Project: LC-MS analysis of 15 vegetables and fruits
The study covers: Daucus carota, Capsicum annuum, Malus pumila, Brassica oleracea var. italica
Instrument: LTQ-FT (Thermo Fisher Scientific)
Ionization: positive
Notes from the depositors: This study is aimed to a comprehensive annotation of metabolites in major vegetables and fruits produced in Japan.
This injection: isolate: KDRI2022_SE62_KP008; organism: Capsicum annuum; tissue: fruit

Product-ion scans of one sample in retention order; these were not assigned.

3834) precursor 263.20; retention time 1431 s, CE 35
> 83.96 3
> 85.66 7
> 97.07 2
> 100.75 2
> 114.11 3
> 115.98 5
> 128.98 3
> 132.04 31
> 133.89 12
> 141.91 4
> 149.02 8
> 151.05 2
> 165.16 6
> 173.02 4
> 174.96 3
> 187.16 2
> 190.96 10
> 193.02 6
> 196.14 4
> 198.62 5
> 203.00 13
> 206.99 3
> 217.05 24
> 218.02 4
> 220.06 5
> 221.17 6
> 227.20 6
> 231.15 2
> 234.90 25
> 235.92 3
> 237.09 4
> 239.66 2
> 244.94 100
> 246.07 11
> 248.09 4
> 256.76 12

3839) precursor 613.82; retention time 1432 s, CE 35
> 355.09 62
> 356.19 8
> 482.17 4
> 484.04 100
> 485.10 18
> 538.28 2
> 595.24 16
> 596.40 5

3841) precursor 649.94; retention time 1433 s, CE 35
> 213.29 13
> 230.20 11
> 260.85 26
> 298.98 26
> 305.21 31
> 390.94 25
> 403.92 35
> 457.64 20
> 458.76 29
> 468.05 24
> 473.49 38
> 474.40 21
> 486.17 64
> 515.44 20
> 517.01 13
> 517.74 23
> 519.08 21
> 520.30 68
> 535.96 28
> 560.15 17
> 603.42 16
> 605.37 36
> 606.43 31
> 609.24 10
> 613.58 24
> 631.37 100
> 632.35 57
> 639.66 86
> 641.84 34

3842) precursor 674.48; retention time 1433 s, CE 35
> 232.98 42
> 322.26 43
> 346.02 58
> 350.18 48
> 363.99 20
> 389.21 14
> 435.81 8
> 444.98 9
> 458.80 30
> 460.90 39
> 474.00 17
> 474.89 20
> 482.06 62
> 482.89 10
> 524.32 22
> 528.37 31
> 540.07 49
> 542.65 57
> 543.38 94
> 544.13 64
> 545.30 12
> 557.75 15
> 559.76 11
> 576.13 100
> 583.92 18
> 602.91 12
> 612.21 14
> 629.83 26
> 638.19 28
> 657.40 42
> 664.71 66

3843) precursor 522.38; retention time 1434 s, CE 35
> 214.97 20
> 226.83 14
> 233.14 21
> 245.03 24
> 253.91 13
> 262.20 14
> 297.88 11
> 307.14 10
> 329.92 13
> 347.03 35
> 359.93 28
> 376.34 11
> 384.29 32
> 390.95 100
> 407.32 58
> 420.87 9
> 424.16 32
> 426.43 24
> 431.86 39
> 434.34 14
> 436.66 24
> 444.24 30
> 447.11 23
> 447.86 12
> 456.47 25
> 458.24 23
> 463.08 34
> 476.15 12
> 492.42 20
> 495.83 13
> 498.23 40
> 504.38 94
> 505.09 16
> 510.85 30
> 513.67 72
> 514.64 18

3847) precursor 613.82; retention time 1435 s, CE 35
> 355.07 84
> 356.16 8
> 466.14 6
> 481.91 3
> 484.14 100
> 485.16 10
> 583.74 3
> 595.19 16
> 596.15 7

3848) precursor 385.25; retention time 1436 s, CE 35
> 129.90 2
> 157.10 4
> 158.04 5
> 175.03 100
> 183.12 8
> 211.11 8
> 228.18 2
> 236.08 2
> 253.99 3
> 280.18 7
> 288.23 2
> 298.18 62
> 325.18 5
> 349.24 24
> 367.21 69
> 368.28 36

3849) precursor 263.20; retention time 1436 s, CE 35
> 84.00 6
> 86.03 4
> 109.93 6
> 115.77 3
> 130.07 10
> 131.91 52
> 133.99 5
> 142.84 3
> 155.97 3
> 161.06 5
> 162.93 4
> 172.29 12
> 172.97 15
> 175.08 4
> 176.90 3
> 179.18 4
> 180.97 4
> 189.23 3
> 196.93 4
> 203.15 10
> 206.96 11
> 217.03 40
> 218.97 8
> 221.14 5
> 221.91 4
> 223.16 5
> 226.84 15
> 227.96 6
> 231.10 5
> 232.25 2
> 235.01 24
> 245.14 100
> 246.15 7
> 253.75 3
> 254.82 7
> 257.13 3

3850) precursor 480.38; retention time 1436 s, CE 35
> 176.18 13
> 185.00 23
> 190.90 18
> 203.13 9
> 222.99 12
> 228.19 19
> 229.34 23
> 259.39 8
> 286.14 16
> 297.54 8
> 301.10 15
> 312.93 8
> 318.29 22
> 346.16 8
> 347.97 6
> 348.88 57
> 351.13 14
> 365.22 20
> 369.52 9
> 376.23 23
> 382.26 80
> 383.05 17
> 390.10 9
> 400.31 7
> 401.19 11
> 406.03 9
> 409.30 28
> 417.35 21
> 422.86 50
> 437.15 14
> 439.31 7
> 440.52 50
> 444.10 7
> 462.12 100
> 463.24 8
> 471.18 38

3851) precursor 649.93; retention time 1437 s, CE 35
> 348.46 10
> 355.23 19
> 370.13 19
> 370.86 12
> 385.06 20
> 391.04 9
> 460.93 8
> 477.26 24
> 492.22 32
> 502.35 48
> 516.61 8
> 517.88 75
> 518.53 11
> 519.29 68
> 520.13 100
> 540.16 31
> 551.03 38
> 559.04 25
> 583.22 40
> 585.94 18
> 588.30 42
> 589.95 10
> 603.96 33
> 607.11 82
> 619.94 15
> 621.19 63
> 626.82 63
> 631.25 63
> 632.29 72
> 639.06 8
> 641.01 48

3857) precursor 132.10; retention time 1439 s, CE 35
> 85.84 100

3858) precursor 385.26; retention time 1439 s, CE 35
> 130.01 3
> 132.12 2
> 157.03 4
> 158.03 6
> 175.02 100
> 183.03 7
> 211.01 12
> 228.11 5
> 241.15 2
> 280.28 6
> 288.26 3
> 298.21 55
> 325.16 4
> 339.24 2
> 349.26 20
> 367.18 75
> 368.24 37
